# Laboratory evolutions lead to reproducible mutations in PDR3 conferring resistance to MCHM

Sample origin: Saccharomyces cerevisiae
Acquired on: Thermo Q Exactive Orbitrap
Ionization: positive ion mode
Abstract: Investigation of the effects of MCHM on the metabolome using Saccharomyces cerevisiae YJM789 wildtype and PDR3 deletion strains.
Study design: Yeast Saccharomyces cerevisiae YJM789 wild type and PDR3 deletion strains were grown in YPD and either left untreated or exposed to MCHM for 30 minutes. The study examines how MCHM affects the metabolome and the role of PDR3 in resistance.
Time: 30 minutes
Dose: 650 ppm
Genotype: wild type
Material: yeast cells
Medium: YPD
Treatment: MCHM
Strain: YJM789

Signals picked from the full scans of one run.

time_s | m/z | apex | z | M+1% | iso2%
136 | 515.221 | 7.3e5 | - | - | -
136 | 506.242 | 6.4e5 | - | - | -
136 | 671.300 | 5.9e5 | - | - | -
136 | 335.164 | 5.8e5 | - | - | -
136 | 691.303 | 4.8e5 | - | - | -
136 | 523.214 | 4.5e5 | - | - | -
136 | 434.152 | 3.8e5 | - | - | -
136 | 596.229 | 3.5e5 | - | - | -
136 | 571.762 | 3.1e5 | - | - | -
136 | 684.333 | 2.3e5 | - | - | -
136 | 192.598 | 1.7e5 | - | - | -
137 | 220.093 | 3.0e6 | - | - | -
137 | 575.287 | 1.8e6 | 2 | 48 | -
137 | 303.130 | 1.5e6 | - | - | -
137 | 454.728 | 1.0e6 | 2 | 48 | -
137 | 348.071 | 8.9e5 | - | - | -
137 | 251.626 | 8.3e5 | 2 | 23 | -
137 | 530.258 | 6.5e5 | - | - | -
137 | 291.130 | 5.6e5 | - | - | -
137 | 586.281 | 4.5e5 | - | - | -
137 | 572.267 | 4.0e5 | - | - | -
137 | 418.193 | 3.9e5 | - | - | -
137 | 529.225 | 3.1e5 | - | - | -
137 | 239.149 | 1.6e5 | - | - | -
138 | 731.853 | 1.1e6 | 2 | 73 | -
138 | 517.226 | 1.1e6 | 1 | 23 | -
138 | 247.104 | 9.9e5 | - | - | -
138 | 305.110 | 9.5e5 | - | - | -
138 | 740.366 | 5.5e5 | - | - | -
138 | 335.156 | 5.2e5 | - | - | -
138 | 604.258 | 5.0e5 | - | - | -
138 | 655.305 | 4.1e5 | - | - | -
138 | 742.844 | 4.1e5 | - | - | -
138 | 452.176 | 2.9e5 | - | - | -
138 | 587.250 | 2.4e5 | - | - | -
138 | 330.060 | 1.8e5 | - | - | -
138 | 111.522 | 9.1e4 | - | - | -
139 | 385.129 | 2.9e6 | 1 | 17 | -
139 | 573.252 | 2.6e6 | - | - | -
139 | 295.074 | 1.9e6 | - | - | -
139 | 284.640 | 1.8e6 | 2 | 23 | -
139 | 404.178 | 1.7e6 | - | - | -
139 | 287.077 | 1.2e6 | - | - | -
139 | 184.074 | 1.2e6 | - | - | -
139 | 170.066 | 8.7e5 | - | - | -
139 | 392.186 | 6.7e5 | 2 | 37 | -
139 | 357.675 | 6.1e5 | - | - | -
139 | 714.342 | 6.0e5 | - | - | -
139 | 136.062 | 5.9e5 | - | - | -
139 | 213.582 | 5.1e5 | - | - | -
139 | 589.141 | 4.6e5 | - | - | -
139 | 194.066 | 3.8e5 | - | - | -
139 | 656.304 | 3.3e5 | - | - | -
139 | 324.059 | 2.7e5 | - | - | -
139 | 338.058 | 2.4e5 | - | - | -
139 | 112.051 | 2.2e5 | - | - | -
139 | 333.141 | 3.1e6 | 1 | 13 | -
139 | 393.144 | 2.4e6 | - | - | -
139 | 576.351 | 2.1e6 | 1 | 36 | -
139 | 288.679 | 2.0e6 | 2 | 29 | -
139 | 715.832 | 1.2e6 | 2 | 75 | -
139 | 211.108 | 1.0e6 | - | - | -
139 | 689.274 | 1.0e6 | 1 | 30 | -
139 | 433.167 | 9.0e5 | - | - | -
139 | 315.148 | 8.6e5 | - | - | -
139 | 613.294 | 7.3e5 | - | - | -
139 | 490.178 | 6.9e5 | - | - | -
139 | 682.808 | 5.2e5 | 2 | 64 | -
139 | 616.258 | 5.1e5 | - | - | -
139 | 625.295 | 4.0e5 | - | - | -
139 | 240.153 | 3.5e5 | - | - | -
139 | 578.276 | 2.3e5 | - | - | -
139 | 663.257 | 2.1e5 | - | - | -
139 | 229.634 | 1.9e5 | - | - | -
139 | 61.049 | 1.6e5 | - | - | -
139 | 149.024 | 1.1e5 | - | - | -
139 | 111.056 | 8.3e4 | - | - | -
140 | 687.294 | 2.8e6 | 1 | 32 | -
140 | 180.087 | 2.2e6 | - | - | -
140 | 305.645 | 2.0e6 | 2 | 23 | -
140 | 567.284 | 1.9e6 | 2 | 58 | -
140 | 522.187 | 1.6e6 | - | - | -
140 | 448.203 | 6.4e5 | - | - | -
140 | 252.663 | 6.3e5 | - | - | -
140 | 271.632 | 5.4e5 | - | - | -
140 | 686.311 | 5.3e5 | - | - | -
140 | 387.199 | 5.1e5 | - | - | -
140 | 533.221 | 5.0e5 | - | - | -
140 | 319.151 | 4.5e5 | - | - | -
140 | 651.328 | 4.4e5 | - | - | -
140 | 497.733 | 4.0e5 | - | - | -
140 | 681.321 | 3.8e5 | - | - | -
140 | 226.155 | 3.5e5 | - | - | -
140 | 632.266 | 3.3e5 | - | - | -
140 | 367.190 | 3.2e5 | - | - | -
140 | 376.146 | 2.2e5 | - | - | -
140 | 348.152 | 2.1e5 | - | - | -
140 | 143.082 | 1.1e5 | - | - | -
141 | 303.145 | 1.5e6 | - | - | -
141 | 620.253 | 1.3e6 | - | - | -
141 | 560.232 | 6.7e5 | - | - | -
141 | 511.750 | 6.6e5 | - | - | -
141 | 477.718 | 5.5e5 | - | - | -
141 | 249.674 | 4.7e5 | - | - | -
141 | 364.240 | 4.6e5 | - | - | -
141 | 412.144 | 3.9e5 | - | - | -
141 | 400.183 | 3.8e5 | - | - | -
141 | 602.242 | 3.7e5 | - | - | -
141 | 341.164 | 3.5e5 | - | - | -
141 | 277.115 | 3.5e5 | - | - | -
141 | 326.052 | 3.5e5 | - | - | -
141 | 238.156 | 3.0e5 | - | - | -
141 | 181.074 | 3.0e5 | - | - | -
141 | 90.508 | 1.2e5 | - | - | -
142 | 640.294 | 2.4e6 | 2 | 65 | -
142 | 652.300 | 1.4e6 | 2 | 73 | -
142 | 321.141 | 9.0e5 | - | - | -
142 | 405.685 | 6.9e5 | 2 | 41 | -
142 | 712.837 | 5.1e5 | - | - | -
142 | 464.711 | 3.9e5 | - | - | -
142 | 661.314 | 3.4e5 | - | - | -
142 | 631.270 | 2.5e5 | - | - | -
142 | 730.337 | 2.4e5 | - | - | -
142 | 259.153 | 1.7e5 | - | - | -
142 | 382.245 | 1.6e5 | - | - | -
142 | 83.083 | 1.3e5 | - | - | -
143 | 453.720 | 2.6e6 | 2 | 45 | -
143 | 399.193 | 2.2e6 | 2 | 38 | -
143 | 139.575 | 1.9e6 | - | - | -
143 | 547.269 | 1.8e6 | 2 | 56 | -
143 | 319.645 | 1.3e6 | - | - | -
143 | 448.168 | 1.2e6 | - | - | -
143 | 441.702 | 1.2e6 | - | - | -
143 | 662.275 | 9.3e5 | - | - | -
143 | 115.069 | 8.6e5 | - | - | -
143 | 135.582 | 8.5e5 | - | - | -
143 | 394.194 | 8.5e5 | - | - | -
143 | 213.124 | 6.4e5 | - | - | -
143 | 191.626 | 6.0e5 | - | - | -
143 | 212.140 | 5.7e5 | - | - | -
143 | 532.755 | 4.9e5 | 2 | 60 | -
143 | 318.055 | 4.2e5 | - | - | -
143 | 401.287 | 3.7e5 | - | - | -
143 | 102.079 | 3.5e5 | - | - | -
143 | 92.066 | 3.4e5 | - | - | -
143 | 657.284 | 2.8e5 | - | - | -
143 | 431.188 | 2.4e5 | - | - | -
143 | 470.334 | 2.3e5 | - | - | -
143 | 127.087 | 2.1e5 | - | - | -
143 | 196.017 | 2.0e5 | - | - | -
143 | 406.157 | 1.6e5 | - | - | -
143 | 145.050 | 1.5e5 | - | - | -
143 | 98.985 | 2.3e6 | - | - | -
143 | 287.077 | 1.9e6 | - | - | -
143 | 469.715 | 1.6e6 | 2 | 54 | -
143 | 235.671 | 1.5e6 | 2 | 25 | -
143 | 402.199 | 1.2e6 | - | - | -
143 | 197.092 | 9.5e5 | - | - | -
143 | 201.148 | 9.5e5 | - | - | -
143 | 558.252 | 8.2e5 | - | - | -
143 | 610.781 | 7.9e5 | - | - | -
143 | 219.134 | 7.8e5 | - | - | -
143 | 310.168 | 5.8e5 | - | - | -
143 | 582.823 | 4.6e5 | 2 | 49 | -
143 | 204.137 | 4.5e5 | - | - | -
143 | 220.137 | 3.3e5 | - | - | -
143 | 233.145 | 3.0e5 | - | - | -
143 | 173.202 | 2.5e5 | - | - | -
143 | 207.658 | 2.2e5 | - | - | -
143 | 659.326 | 2.2e5 | - | - | -
143 | 240.098 | 2.0e5 | - | - | -
143 | 171.993 | 1.5e5 | - | - | -
143 | 195.994 | 1.2e5 | - | - | -
143 | 261.037 | 1.1e5 | - | - | -
144 | 247.140 | 2.6e6 | - | - | -
144 | 169.097 | 1.9e6 | - | - | -
144 | 374.689 | 1.8e6 | - | - | -
144 | 188.074 | 1.8e6 | - | - | -
144 | 434.196 | 1.3e6 | 2 | 44 | -
144 | 505.731 | 9.7e5 | - | - | -
144 | 373.281 | 8.7e5 | - | - | -
144 | 242.666 | 7.4e5 | - | - | -
144 | 229.658 | 7.2e5 | - | - | -
144 | 392.186 | 6.1e5 | - | - | -
144 | 264.182 | 4.3e5 | - | - | -
144 | 359.193 | 3.9e5 | - | - | -
144 | 224.988 | 2.1e5 | - | - | -
144 | 227.983 | 1.8e5 | - | - | -
144 | 342.214 | 1.8e5 | - | - | -
145 | 182.093 | 3.0e6 | - | - | -
145 | 447.184 | 3.0e6 | - | - | -
145 | 223.989 | 2.5e6 | - | - | -
145 | 215.655 | 2.0e6 | - | - | -
145 | 252.133 | 1.4e6 | - | - | -
145 | 170.093 | 1.3e6 | - | - | -
145 | 334.180 | 1.2e6 | - | - | -
145 | 88.076 | 1.1e6 | - | - | -
145 | 168.082 | 1.1e6 | - | - | -
145 | 70.065 | 1.1e6 | - | - | -
145 | 110.522 | 1.0e6 | - | - | -
